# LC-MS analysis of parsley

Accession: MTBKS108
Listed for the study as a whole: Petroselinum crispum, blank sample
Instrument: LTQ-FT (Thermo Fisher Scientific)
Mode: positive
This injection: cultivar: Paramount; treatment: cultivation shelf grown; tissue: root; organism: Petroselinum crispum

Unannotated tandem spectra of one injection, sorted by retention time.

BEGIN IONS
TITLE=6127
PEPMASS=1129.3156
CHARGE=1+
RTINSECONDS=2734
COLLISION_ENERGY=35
679.1031 26
754.9871 25
758.6135 22
810.4928 24
844.5411 22
983.6819 24
997.3798 100
1007.3517 30
1092.9854 26
END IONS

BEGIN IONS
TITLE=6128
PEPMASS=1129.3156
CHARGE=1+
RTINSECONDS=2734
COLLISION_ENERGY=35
509.5406 84
1058.0176 68
1112.7013 100
END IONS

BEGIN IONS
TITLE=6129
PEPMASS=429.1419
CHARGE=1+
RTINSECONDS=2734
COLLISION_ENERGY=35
204.9233 24
289.0098 26
308.2808 50
355.0692 27
392.1015 17
393.0103 59
410.2452 86
411.2439 100
419.2405 16
419.9535 36
END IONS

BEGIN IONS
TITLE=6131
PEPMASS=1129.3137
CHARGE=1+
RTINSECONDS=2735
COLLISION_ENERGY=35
930.5790 50
1007.1206 100
1061.7622 36
END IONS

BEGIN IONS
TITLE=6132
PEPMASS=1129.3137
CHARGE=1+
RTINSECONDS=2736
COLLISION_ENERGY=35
419.1753 41
808.5968 80
952.3848 36
953.4806 37
969.2318 37
996.2372 54
1041.6975 45
1067.8932 100
1111.8163 47
END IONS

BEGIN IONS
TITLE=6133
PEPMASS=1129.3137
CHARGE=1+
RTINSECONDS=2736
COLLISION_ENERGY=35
612.2734 92
666.2169 79
702.4596 60
837.2772 69
882.6560 55
942.4332 74
969.3081 79
997.6686 100
1008.4167 51
1098.2648 50
END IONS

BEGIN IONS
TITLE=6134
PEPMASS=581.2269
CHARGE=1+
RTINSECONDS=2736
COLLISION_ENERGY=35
271.1201 34
287.1804 69
337.0731 23
355.0924 22
373.0341 52
534.9165 34
537.3220 18
562.3788 100
563.2267 58
571.6964 21
END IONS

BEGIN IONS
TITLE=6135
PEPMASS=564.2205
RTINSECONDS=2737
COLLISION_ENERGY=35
537.3287 100
END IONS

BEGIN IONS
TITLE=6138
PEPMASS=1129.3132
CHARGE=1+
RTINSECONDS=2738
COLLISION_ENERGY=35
613.1302 100
998.2070 52
1000.4988 73
1066.7269 79
1083.2499 62
1111.5966 73
END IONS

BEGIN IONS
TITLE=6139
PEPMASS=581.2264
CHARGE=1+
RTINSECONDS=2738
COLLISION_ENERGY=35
271.2914 47
287.0477 40
332.2254 18
337.2236 16
355.0504 26
372.8465 17
419.0574 29
449.1279 31
562.4705 22
563.3245 100
END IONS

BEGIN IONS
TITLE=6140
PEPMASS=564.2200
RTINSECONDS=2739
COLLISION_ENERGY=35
482.8566 68
498.4540 100
519.4416 57
522.5386 78
547.6758 74
END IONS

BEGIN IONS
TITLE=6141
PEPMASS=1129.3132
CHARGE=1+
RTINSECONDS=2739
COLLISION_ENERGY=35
836.4568 49
968.6021 43
1008.8021 60
1037.5621 100
1079.3535 78
1112.5806 66
END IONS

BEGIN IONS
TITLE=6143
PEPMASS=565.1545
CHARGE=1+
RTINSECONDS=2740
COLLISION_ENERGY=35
271.1029 100
433.0821 44
END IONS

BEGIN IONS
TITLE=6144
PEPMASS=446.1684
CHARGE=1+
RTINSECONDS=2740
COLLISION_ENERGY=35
181.1091 12
205.0192 47
223.1312 27
247.0886 26
372.4205 11
381.9347 11
393.0387 65
410.9891 36
428.3236 16
428.9806 100
END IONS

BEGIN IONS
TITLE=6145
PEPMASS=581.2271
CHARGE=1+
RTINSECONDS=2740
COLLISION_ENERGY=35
271.0965 38
287.0748 78
337.1788 21
354.9905 25
372.7501 39
449.1805 68
535.4673 26
562.3436 97
563.2260 100
572.2471 26
END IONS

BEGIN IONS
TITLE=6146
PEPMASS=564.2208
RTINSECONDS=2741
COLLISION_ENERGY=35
224.8697 81
236.0135 48
366.4337 59
431.2190 81
496.3946 59
518.1964 59
535.4121 100
536.3037 59
537.2965 98
546.2599 65
END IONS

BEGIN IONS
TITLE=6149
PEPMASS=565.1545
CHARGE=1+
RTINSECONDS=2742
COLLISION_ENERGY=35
271.1165 100
433.1430 44
END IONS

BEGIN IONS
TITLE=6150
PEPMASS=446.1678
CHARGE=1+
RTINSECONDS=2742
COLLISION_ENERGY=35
205.0450 70
222.9577 22
247.1691 23
289.2341 22
381.7715 33
393.0713 82
408.4488 24
428.4453 56
429.1175 100
434.8466 37
END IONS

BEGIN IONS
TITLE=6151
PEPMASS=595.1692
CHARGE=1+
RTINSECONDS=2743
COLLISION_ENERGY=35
301.1011 100
463.1772 39
END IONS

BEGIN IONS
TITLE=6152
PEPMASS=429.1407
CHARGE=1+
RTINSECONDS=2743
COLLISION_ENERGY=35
205.8750 18
290.2626 17
291.3268 18
301.0870 18
309.1236 26
385.4227 20
393.2123 33
394.1280 98
411.4814 78
412.2099 100
END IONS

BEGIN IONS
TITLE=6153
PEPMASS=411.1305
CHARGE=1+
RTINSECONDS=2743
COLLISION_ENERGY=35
205.2489 9
271.2237 8
365.3235 10
374.1904 13
388.7579 19
392.1306 25
393.2752 100
394.2527 11
395.3691 9
402.1993 12
END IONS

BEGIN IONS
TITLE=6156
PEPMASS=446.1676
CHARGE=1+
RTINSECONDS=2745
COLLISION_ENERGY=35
204.9824 46
222.8864 20
246.9247 26
372.1746 30
381.3268 32
393.1111 86
410.8064 32
428.4005 57
429.0577 100
436.7206 42
END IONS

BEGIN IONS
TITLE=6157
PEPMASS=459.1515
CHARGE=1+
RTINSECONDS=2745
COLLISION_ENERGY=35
209.0350 24
211.0613 65
235.2632 35
277.1166 15
301.2559 23
355.1485 17
394.0438 14
423.1076 100
441.1051 74
450.2851 18
END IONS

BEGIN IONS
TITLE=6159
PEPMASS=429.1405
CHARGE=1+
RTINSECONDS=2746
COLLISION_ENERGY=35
181.1704 18
285.1531 15
301.3184 15
356.0529 53
385.6597 15
392.8480 27
394.2697 16
411.4718 74
412.2843 100
420.8672 19
END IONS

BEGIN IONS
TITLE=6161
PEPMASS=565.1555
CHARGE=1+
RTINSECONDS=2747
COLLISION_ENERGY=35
271.1304 100
403.2341 5
433.1044 52
END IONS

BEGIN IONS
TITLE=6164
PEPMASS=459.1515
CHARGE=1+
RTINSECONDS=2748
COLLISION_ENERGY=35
246.9596 50
300.8484 48
319.1426 48
394.7780 60
405.3383 74
421.7914 62
422.8818 48
440.3592 100
441.2339 85
450.7541 66
END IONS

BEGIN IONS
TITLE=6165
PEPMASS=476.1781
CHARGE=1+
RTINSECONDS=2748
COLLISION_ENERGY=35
211.1109 88
235.1582 58
277.1564 42
411.7288 30
423.0240 39
431.4187 20
432.7685 21
457.7261 24
458.4919 100
459.1517 29
END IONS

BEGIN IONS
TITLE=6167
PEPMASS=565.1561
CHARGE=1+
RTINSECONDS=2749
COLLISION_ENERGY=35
271.1202 100
403.2719 4
433.0814 50
END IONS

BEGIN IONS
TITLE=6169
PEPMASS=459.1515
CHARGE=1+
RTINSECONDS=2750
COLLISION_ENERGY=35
211.0589 33
223.1858 22
234.9958 36
277.1320 27
301.0254 22
395.1237 19
405.2351 66
423.1595 84
436.3486 18
441.1910 100
END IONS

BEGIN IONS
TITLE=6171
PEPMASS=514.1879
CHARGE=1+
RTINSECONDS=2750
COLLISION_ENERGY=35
367.2166 4
368.0759 5
385.2344 100
439.2974 11
END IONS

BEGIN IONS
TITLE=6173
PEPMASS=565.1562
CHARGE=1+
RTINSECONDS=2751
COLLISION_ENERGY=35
271.1083 100
403.2112 4
433.0927 53
END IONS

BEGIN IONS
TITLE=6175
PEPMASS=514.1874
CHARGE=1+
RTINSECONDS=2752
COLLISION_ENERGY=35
367.2727 4
368.0399 4
385.1153 100
439.2043 11
END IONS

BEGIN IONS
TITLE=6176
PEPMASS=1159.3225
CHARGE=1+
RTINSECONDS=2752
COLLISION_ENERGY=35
761.8831 68
820.2091 47
973.9755 100
1026.5187 72
1056.3544 35
1085.1321 55
END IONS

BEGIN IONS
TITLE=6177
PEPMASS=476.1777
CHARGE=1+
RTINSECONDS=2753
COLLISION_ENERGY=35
179.0490 11
211.0668 100
235.1304 73
277.1671 15
319.2128 13
405.2151 8
423.1947 65
458.3638 69
459.1623 11
466.4671 7
END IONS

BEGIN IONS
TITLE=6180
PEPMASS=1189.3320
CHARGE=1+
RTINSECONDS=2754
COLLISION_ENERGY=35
385.9452 35
556.5725 100
732.3849 35
997.3213 32
1128.5308 32
1145.3203 68
END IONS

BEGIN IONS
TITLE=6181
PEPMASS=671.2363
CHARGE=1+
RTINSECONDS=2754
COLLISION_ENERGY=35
305.0847 38
313.1387 47
323.1288 55
403.4966 55
405.1912 51
435.2056 32
623.1747 47
652.8566 99
653.5440 74
661.5086 100
END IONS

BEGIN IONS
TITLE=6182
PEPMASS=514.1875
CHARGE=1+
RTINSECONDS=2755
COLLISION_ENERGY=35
367.3151 5
368.0363 6
385.1547 100
439.2415 12
END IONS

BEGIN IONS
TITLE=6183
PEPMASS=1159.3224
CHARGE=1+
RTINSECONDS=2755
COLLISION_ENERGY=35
688.3268 100
827.6219 62
900.9139 95
996.0488 83
1029.1729 84
END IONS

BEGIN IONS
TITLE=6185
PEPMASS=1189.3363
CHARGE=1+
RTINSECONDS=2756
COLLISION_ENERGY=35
960.3801 66
1053.4999 55
1089.1155 83
1110.6934 100
1144.1735 60
END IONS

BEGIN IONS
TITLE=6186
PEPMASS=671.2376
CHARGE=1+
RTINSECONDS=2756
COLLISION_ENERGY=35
291.1255 36
323.2262 39
495.2911 34
515.3353 23
623.1984 37
625.6545 33
627.2269 25
635.2224 23
652.6226 60
653.4438 100
END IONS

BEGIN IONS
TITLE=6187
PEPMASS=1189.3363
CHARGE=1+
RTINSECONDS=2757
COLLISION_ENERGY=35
830.2424 51
1058.0714 21
1060.1257 100
1091.7974 33
1093.4075 50
1166.7230 44
1172.9209 47
END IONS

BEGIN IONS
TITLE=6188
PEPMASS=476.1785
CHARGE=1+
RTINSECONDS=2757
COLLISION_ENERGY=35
147.0904 6
179.0574 12
211.0482 100
235.0968 53
277.1875 26
319.2234 24
405.3021 19
423.1263 62
458.4002 22
459.0930 41
END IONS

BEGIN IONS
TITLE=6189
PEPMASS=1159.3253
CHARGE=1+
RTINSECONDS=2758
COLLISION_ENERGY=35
387.0644 41
651.6536 90
943.1357 46
991.5078 63
1010.3428 100
END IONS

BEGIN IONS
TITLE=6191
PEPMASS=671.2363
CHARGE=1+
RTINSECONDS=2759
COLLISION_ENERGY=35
323.2311 24
325.0845 15
460.9633 16
515.0893 12
538.2776 10
623.2316 21
627.5180 15
635.2040 11
648.8786 21
653.0855 100
END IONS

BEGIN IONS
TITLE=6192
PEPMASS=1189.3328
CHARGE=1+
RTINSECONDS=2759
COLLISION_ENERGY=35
396.8741 59
729.5028 100
871.4353 54
1057.6755 49
END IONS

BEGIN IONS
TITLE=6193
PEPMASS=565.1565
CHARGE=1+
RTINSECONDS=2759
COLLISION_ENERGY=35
271.0934 82
272.0931 100
273.1501 10
404.1568 7
433.2400 24
434.1251 70
435.1853 11
END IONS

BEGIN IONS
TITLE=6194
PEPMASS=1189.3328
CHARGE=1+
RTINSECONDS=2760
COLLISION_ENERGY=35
876.0808 36
920.5635 34
932.6775 36
971.3358 39
1100.4333 100
1171.6240 26
END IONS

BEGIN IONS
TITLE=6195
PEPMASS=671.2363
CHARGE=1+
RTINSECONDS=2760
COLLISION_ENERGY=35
341.7013 12
421.4491 14
447.1157 16
594.6385 12
607.5567 35
626.6421 19
628.3702 32
635.1732 13
653.3571 100
654.6031 49
END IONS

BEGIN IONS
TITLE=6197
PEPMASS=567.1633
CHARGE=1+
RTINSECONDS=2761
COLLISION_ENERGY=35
271.1021 79
272.1342 100
273.0517 9
404.2023 6
433.1411 20
434.1269 75
435.1738 11
END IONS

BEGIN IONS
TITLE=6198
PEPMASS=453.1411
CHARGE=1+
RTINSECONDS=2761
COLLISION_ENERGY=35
208.0916 12
303.0710 10
379.3013 100
388.2552 59
388.9707 19
409.3458 27
410.2762 10
415.4902 9
435.0598 36
436.9739 13
END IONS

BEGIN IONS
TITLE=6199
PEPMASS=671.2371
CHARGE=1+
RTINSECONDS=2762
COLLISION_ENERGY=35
305.1519 38
421.2996 19
428.1422 18
449.7879 19
542.3028 24
543.4178 25
605.5392 22
612.2380 57
623.8683 42
653.5977 100
END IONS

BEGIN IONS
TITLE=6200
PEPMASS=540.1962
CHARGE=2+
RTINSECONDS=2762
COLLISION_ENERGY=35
274.2896 13
292.1833 15
308.1483 17
457.6853 24
466.7039 49
475.6867 49
493.5411 10
522.3932 33
531.2507 100
772.3738 24
END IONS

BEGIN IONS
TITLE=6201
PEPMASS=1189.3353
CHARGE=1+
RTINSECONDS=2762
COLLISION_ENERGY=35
384.0793 29
819.4308 42
874.2784 37
882.4479 50
981.5966 37
1063.8031 100
1096.5610 43
1157.3816 40
1169.9585 32
1171.5474 64
END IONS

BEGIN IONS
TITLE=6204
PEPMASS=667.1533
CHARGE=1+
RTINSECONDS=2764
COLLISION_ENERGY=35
287.0984 100
535.0801 84
END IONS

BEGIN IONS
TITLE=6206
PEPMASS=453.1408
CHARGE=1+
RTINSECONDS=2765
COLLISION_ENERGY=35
205.0733 31
379.0884 91
380.1496 25
389.2448 15
399.3091 33
409.2184 100
430.8425 16
434.8453 31
435.4732 54
436.3457 18
END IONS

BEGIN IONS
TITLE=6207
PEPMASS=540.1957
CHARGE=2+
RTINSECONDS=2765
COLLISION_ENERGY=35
292.2283 14
308.1850 14
457.7378 22
466.8208 60
475.7655 50
522.3199 47
524.3546 10
531.1891 100
772.2973 15
909.3022 8
END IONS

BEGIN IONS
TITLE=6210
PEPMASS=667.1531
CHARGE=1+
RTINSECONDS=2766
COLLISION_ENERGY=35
287.1231 100
535.1174 85
END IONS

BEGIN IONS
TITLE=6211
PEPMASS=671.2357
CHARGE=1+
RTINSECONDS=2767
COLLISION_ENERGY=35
432.1654 35
495.5554 45
565.3013 40
592.4072 34
597.3495 35
605.4205 33
628.1714 38
653.4067 96
654.3076 100
655.5787 69
END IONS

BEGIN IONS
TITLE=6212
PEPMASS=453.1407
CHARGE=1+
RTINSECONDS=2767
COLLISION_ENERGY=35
314.2355 23
363.3697 29
379.0157 68
388.4317 100
398.0137 29
409.2288 27
417.2639 23
435.3602 59
444.0092 86
444.7308 28
END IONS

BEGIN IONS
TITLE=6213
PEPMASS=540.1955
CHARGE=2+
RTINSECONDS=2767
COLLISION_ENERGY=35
308.0509 10
449.1444 8
457.6898 15
466.7269 59
475.6962 41
521.6431 15
522.2766 42
524.2422 9
531.1886 100
772.1593 10
END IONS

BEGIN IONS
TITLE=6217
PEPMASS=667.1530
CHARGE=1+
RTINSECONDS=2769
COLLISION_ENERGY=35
287.0671 100
535.1152 79
END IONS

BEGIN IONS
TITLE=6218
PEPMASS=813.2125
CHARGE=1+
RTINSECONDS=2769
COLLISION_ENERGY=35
271.1402 58
373.0258 17
519.2495 100
651.2429 84
681.3008 39
722.5510 14
726.1574 14
794.8550 52
795.7443 13
801.9168 14
END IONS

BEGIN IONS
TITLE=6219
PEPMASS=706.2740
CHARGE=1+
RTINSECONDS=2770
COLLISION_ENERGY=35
285.2908 29
544.2224 34
552.4304 24
588.1115 35
639.8559 27
645.6475 41
660.1558 58
678.0499 49
687.2861 75
688.3837 100
END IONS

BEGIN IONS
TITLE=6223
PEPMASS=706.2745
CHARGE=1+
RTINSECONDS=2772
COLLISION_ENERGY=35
540.5239 68
577.4464 56
593.4339 32
611.6506 30
649.9760 34
659.5643 46
675.9986 37
687.1275 80
687.8245 44
688.4493 100
END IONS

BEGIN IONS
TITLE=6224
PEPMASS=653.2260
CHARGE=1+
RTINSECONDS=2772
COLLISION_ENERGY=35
271.1666 39
272.1539 36
313.0085 100
315.1215 83
323.0557 49
325.3114 30
520.2287 31
617.2552 80
634.7449 31
635.3786 76
END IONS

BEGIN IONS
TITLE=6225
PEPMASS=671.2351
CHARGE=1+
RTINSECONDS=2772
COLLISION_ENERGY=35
496.5426 29
497.4641 34
540.3650 25
551.3889 29
626.4650 25
629.3820 100
642.5306 33
654.3724 28
655.3747 66
657.2692 31
END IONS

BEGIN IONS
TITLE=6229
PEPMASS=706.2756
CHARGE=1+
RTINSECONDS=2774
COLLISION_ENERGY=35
422.3191 23
505.2701 23
529.3694 29
533.3057 29
543.5078 53
573.2335 23
672.7726 29
683.5180 24
687.6131 100
690.7707 67
END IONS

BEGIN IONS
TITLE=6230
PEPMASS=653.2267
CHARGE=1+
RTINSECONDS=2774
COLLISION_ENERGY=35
271.1165 41
313.1146 85
315.1611 28
323.1492 42
325.2422 38
341.2177 36
467.2390 30
520.1900 31
617.1870 97
635.3652 100
END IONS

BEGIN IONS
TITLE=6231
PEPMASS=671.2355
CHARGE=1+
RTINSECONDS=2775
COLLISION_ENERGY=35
444.9874 14
453.1788 16
461.0208 24
530.0659 21
587.1207 18
591.0120 23
629.1706 100
640.8875 13
643.5406 35
655.3874 51
END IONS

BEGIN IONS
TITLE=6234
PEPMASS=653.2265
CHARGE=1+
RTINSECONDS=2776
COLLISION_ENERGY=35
271.0290 20
313.1606 80
323.2561 35
325.2265 35
341.1766 29
383.2117 23
449.3069 19
467.2215 28
617.3229 83
635.2371 100
END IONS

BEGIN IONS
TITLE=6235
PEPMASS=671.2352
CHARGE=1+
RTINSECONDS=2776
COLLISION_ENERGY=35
207.0927 10
253.0412 11
491.2396 9
511.3209 11
542.2131 10
629.4264 100
637.2404 15
652.7629 27
654.9937 27
663.8771 10
END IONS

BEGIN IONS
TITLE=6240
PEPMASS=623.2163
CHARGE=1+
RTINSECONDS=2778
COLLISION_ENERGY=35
295.1116 15
297.2216 18
309.2012 18
311.2128 20
313.1506 13
401.2491 28
419.2238 38
437.2308 20
587.1705 27
605.1689 100
END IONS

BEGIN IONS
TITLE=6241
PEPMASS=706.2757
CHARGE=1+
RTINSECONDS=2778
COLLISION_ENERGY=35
271.2090 59
545.8375 54
577.8439 34
608.1641 32
641.1819 69
662.6363 34
669.8745 42
677.3188 38
688.4873 100
689.3976 34
END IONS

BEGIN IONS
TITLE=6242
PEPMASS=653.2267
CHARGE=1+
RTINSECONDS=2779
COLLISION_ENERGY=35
313.0305 95
323.1621 41
325.2288 43
341.2585 39
383.1487 34
450.2829 26
617.1806 100
618.2198 99
635.2292 90
636.2996 93
END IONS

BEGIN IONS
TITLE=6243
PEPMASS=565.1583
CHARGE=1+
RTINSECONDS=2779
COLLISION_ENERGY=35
271.0837 100
272.1729 9
403.1974 5
433.0854 53
434.1130 6
END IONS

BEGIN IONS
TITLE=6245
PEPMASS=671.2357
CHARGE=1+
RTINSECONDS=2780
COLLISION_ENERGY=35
203.1826 19
269.1074 15
310.3004 15
427.1733 16
451.1354 22
495.1938 16
542.3168 16
623.0801 24
653.3774 100
661.9127 20
END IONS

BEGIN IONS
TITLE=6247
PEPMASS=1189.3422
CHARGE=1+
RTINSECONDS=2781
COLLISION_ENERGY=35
582.0035 47
615.2373 52
694.0123 69
871.1548 52
992.7378 74
1070.2627 47
1095.1948 100
END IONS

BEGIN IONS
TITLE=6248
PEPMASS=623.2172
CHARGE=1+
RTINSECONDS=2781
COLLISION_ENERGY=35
297.1755 17
309.1806 29
313.1094 18
323.1797 20
401.2487 32
419.2827 40
437.2073 40
461.0900 19
587.1867 41
605.2589 100
END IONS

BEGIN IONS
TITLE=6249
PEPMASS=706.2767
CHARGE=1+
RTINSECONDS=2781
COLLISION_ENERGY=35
239.1862 23
506.1074 24
577.4910 26
585.7870 51
641.9740 42
659.4086 30
663.5731 35
684.2644 25
688.3154 87
689.6021 100
END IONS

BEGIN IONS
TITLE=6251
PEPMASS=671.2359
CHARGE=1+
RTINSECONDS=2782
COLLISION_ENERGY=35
295.2769 28
323.1934 100
377.2627 23
540.1370 19
605.2114 28
635.0474 62
652.6266 53
653.3095 85
654.4079 32
659.8505 25
END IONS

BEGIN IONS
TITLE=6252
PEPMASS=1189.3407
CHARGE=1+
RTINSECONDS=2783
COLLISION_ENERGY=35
517.0457 59
633.4955 40
876.9272 86
1058.8252 54
1059.5035 63
1095.4039 100
1103.2502 45
1110.0427 81
END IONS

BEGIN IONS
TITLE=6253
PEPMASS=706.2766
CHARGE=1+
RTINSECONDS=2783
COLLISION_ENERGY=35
389.2585 100
399.4663 48
459.0740 64
608.6829 63
632.2165 60
641.9635 62
653.5381 60
655.9336 80
657.1171 71
664.8389 63
END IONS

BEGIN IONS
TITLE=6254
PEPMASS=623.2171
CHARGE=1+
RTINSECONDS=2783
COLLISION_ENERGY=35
297.2607 20
309.1897 36
311.2071 28
401.3048 28
419.3097 34
437.2475 31
455.3412 16
461.1246 15
587.1066 28
605.2262 100
END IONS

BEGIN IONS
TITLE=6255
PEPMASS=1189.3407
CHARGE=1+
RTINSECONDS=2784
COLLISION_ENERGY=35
595.2109 100
961.8892 73
1058.3367 64
1108.5417 68
1125.1978 69
1130.5044 54
END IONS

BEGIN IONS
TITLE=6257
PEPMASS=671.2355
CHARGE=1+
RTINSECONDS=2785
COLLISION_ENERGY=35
257.2899 23
313.1271 84
323.2140 85
325.1805 20
621.3105 19
622.8041 46
623.5483 49
635.2753 40
652.5372 34
653.2698 100
END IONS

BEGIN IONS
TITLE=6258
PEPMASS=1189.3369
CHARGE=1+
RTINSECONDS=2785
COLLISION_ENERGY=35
1002.5459 100
1113.5150 92
1169.7302 66
END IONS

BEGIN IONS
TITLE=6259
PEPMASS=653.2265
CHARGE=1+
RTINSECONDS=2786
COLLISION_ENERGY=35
313.1729 79
314.1394 44
323.2682 35
325.2471 27
383.2848 29
467.2247 30
617.1666 79
618.3473 100
635.2106 86
636.2851 89
END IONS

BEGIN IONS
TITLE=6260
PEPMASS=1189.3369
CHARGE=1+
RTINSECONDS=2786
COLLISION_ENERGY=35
757.2130 92
992.5211 85
1157.7255 100
END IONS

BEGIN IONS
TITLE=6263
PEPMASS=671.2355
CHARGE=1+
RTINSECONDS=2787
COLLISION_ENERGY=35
372.2873 24
388.3735 16
451.3814 13
605.7766 11
631.5107 39
640.8953 14
644.5482 12
652.2994 21
653.5554 100
654.3056 53
END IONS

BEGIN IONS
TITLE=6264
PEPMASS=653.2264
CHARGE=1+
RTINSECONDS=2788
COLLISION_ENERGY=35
313.0978 85
314.1312 21
324.1564 24
325.1452 25
326.1945 27
341.2761 34
617.1284 43
618.3077 100
635.1688 46
636.2737 69
END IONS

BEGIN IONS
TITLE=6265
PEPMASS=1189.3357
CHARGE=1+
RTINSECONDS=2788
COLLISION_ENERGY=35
566.0399 44
639.3130 55
845.2114 100
1009.4460 38
1056.9597 97
1146.7123 51
1171.5780 42
END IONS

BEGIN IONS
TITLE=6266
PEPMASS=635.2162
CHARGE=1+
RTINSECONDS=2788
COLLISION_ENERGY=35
263.1256 5
291.0797 26
323.2391 100
473.3958 6
617.4626 9
END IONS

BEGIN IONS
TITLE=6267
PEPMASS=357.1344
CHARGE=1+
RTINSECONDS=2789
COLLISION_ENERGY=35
307.1470 6
321.2094 72
327.1706 29
339.0508 100
END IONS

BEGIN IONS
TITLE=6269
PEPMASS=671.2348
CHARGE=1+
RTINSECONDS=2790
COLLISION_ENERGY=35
341.0214 13
482.0745 14
623.7362 18
638.9139 27
650.2001 14
653.4955 100
654.6409 37
655.4572 12
656.9367 16
662.2408 12
END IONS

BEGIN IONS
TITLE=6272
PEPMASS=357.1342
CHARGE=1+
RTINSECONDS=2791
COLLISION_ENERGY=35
307.2524 8
309.1924 5
321.1972 95
327.1372 30
339.0850 100
348.2870 5
END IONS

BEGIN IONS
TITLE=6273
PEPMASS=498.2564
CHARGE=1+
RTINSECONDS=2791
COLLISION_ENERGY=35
271.1769 10
287.0412 5
452.3504 14
454.3947 15
462.5312 6
475.8404 4
481.4313 100
END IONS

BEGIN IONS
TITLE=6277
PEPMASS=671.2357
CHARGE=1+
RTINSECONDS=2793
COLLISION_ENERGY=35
313.1453 43
420.4999 40
510.3136 48
542.9935 73
587.2469 62
591.3740 32
599.0102 61
618.1829 32
653.2967 100
654.3019 80
END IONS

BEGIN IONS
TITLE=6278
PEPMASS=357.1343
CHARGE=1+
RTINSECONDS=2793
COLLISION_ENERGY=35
137.9886 5
309.2515 6
321.1397 86
327.2496 35
339.1690 100
347.7126 7
END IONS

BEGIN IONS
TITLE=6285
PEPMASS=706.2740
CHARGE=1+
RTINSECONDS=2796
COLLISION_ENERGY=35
364.1209 33
436.2696 37
439.8204 47
514.0055 68
543.2798 47
544.4581 40
652.9424 40
662.4610 51
687.4763 100
688.7546 69
END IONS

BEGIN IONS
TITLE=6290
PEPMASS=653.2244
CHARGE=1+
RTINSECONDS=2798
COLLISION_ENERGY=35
271.0981 100
272.1017 75
273.0640 64
433.0880 18
434.1242 20
435.1868 42
491.2289 8
END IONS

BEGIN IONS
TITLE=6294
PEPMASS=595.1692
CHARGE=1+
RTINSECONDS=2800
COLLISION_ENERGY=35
301.1024 100
463.0850 41
END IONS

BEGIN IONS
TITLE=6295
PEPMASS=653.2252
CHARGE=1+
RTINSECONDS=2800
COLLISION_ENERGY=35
271.0622 100
272.1063 73
273.0936 63
433.0781 17
434.1791 23
435.1525 40
491.2130 6
END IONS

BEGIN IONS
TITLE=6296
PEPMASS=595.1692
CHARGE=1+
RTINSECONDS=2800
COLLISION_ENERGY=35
301.0800 79
302.1273 100
434.2572 6
463.0469 18
464.2042 65
END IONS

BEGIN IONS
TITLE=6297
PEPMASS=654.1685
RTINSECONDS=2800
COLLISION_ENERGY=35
271.1158 100
272.0989 90
273.0928 66
274.1613 20
433.0549 14
434.1400 25
435.1631 42
436.0990 18
491.2189 8
END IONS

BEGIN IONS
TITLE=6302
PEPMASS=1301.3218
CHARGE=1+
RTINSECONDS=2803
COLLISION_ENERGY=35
1212.8613 100
1214.0930 93
END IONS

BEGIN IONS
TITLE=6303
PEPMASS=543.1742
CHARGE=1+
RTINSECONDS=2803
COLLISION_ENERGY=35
380.0146 12
381.0429 15
396.3125 10
460.8608 12
478.2484 10
505.3810 18
510.7397 11
524.4689 59
525.2886 100
526.2256 13
END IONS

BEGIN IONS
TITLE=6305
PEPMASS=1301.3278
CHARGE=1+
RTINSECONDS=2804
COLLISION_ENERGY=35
437.1312 16
1124.6941 43
1251.9468 32
1285.0315 100
END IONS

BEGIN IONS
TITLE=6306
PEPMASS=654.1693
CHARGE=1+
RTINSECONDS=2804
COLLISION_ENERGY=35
271.0992 100
272.0892 85
273.0482 67
274.1351 12
433.1539 16
434.1520 25
435.1367 46
436.1749 12
491.1680 9
END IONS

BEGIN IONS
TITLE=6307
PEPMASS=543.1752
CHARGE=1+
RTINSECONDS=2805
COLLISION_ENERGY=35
335.2664 7
378.2996 8
421.4660 20
452.9693 9
462.1725 8
482.9832 23
499.3917 8
525.1796 100
526.4426 12
533.9023 14
END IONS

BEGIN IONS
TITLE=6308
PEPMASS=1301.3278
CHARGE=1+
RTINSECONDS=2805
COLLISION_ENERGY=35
651.7341 48
1083.1107 81
1095.6055 37
1103.4468 100
1284.4413 37
END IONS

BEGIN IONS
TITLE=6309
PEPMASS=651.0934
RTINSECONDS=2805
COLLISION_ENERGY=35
271.0510 100
433.1138 30
489.2463 4
END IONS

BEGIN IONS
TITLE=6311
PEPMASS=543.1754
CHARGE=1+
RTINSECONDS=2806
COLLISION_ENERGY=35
363.0081 28
378.1942 25
413.3413 21
421.2084 26
422.6504 32
479.0915 35
482.3713 30
483.3689 26
524.4315 90
525.3707 100
END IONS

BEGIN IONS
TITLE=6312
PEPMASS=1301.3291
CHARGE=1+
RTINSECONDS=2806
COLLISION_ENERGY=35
649.8304 87
1106.2754 87
1120.2246 100
1227.1466 73
END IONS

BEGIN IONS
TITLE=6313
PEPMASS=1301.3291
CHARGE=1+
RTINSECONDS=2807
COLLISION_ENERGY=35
865.1323 84
1098.0110 100
1235.7068 91
END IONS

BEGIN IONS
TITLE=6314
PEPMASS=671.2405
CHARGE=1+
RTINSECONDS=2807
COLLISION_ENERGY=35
271.2330 19
359.0896 100
432.9367 12
451.2130 14
495.3835 56
627.2990 25
640.9252 13
651.2236 24
652.2676 45
653.3760 36
END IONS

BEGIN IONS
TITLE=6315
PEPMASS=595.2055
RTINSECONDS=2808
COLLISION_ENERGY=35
301.1040 100
433.1813 4
463.1465 37
END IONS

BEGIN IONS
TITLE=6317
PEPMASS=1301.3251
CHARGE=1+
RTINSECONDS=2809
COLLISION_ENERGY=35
1092.5793 100
1111.2617 84
END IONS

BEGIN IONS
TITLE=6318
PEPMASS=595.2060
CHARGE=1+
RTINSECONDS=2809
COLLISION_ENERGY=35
301.1368 100
463.0345 43
END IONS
